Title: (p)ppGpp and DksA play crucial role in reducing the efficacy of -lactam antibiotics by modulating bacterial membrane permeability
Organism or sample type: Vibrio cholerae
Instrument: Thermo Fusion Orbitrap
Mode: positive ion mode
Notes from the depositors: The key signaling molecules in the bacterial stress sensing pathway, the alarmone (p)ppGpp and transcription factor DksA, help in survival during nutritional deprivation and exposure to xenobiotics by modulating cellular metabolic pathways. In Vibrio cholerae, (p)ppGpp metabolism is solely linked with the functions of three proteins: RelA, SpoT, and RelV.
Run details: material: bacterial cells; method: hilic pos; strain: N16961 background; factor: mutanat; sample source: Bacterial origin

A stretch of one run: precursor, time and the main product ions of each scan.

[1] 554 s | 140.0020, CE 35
BIG PEAKS, 33-100%: 60.052, 69.034, 124.971, 133.889

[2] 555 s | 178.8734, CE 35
BIG PEAKS, 33-100%: 57.394, 66.406, 68.429, 83.556, 88.022, 90.158, 96.219, 115.569, 138.361, 159.908, 175.749, 178.874

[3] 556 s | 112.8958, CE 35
BIG PEAKS, 33-100%: 55.100, 57.141, 79.919

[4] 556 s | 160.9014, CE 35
BIG PEAKS, 33-100%: 52.952, 115.039, 160.902
MID-SIZE PEAKS, 8-33%: 66.067

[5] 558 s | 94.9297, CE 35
BIG PEAKS, 33-100%: 51.764, 64.018, 66.699, 79.531

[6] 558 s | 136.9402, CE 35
BIG PEAKS, 33-100%: 81.070, 95.086, 111.083

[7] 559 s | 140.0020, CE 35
BIG PEAKS, 33-100%: 54.715, 65.871, 69.034, 73.021, 80.156, 120.336

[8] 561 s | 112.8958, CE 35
BIG PEAKS, 33-100%: 53.014, 58.935, 112.896

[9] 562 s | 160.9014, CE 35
BIG PEAKS, 33-100%: 55.152, 56.295, 56.482, 56.836, 57.472, 65.100, 68.354, 74.530, 75.593, 84.771, 88.287, 92.318, 94.260, 101.680, 106.868, 117.345, 125.762, 149.838, 160.902

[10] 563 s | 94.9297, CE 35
BIG PEAKS, 33-100%: 53.196, 53.347, 57.590, 58.300, 64.510, 65.934, 89.700, 94.930

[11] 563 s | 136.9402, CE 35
BIG PEAKS, 33-100%: 51.905, 74.874, 81.070, 95.086, 117.986

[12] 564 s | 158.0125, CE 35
BIG PEAKS, 33-100%: 54.710, 65.270, 69.373, 70.449, 81.535, 130.996, 150.428
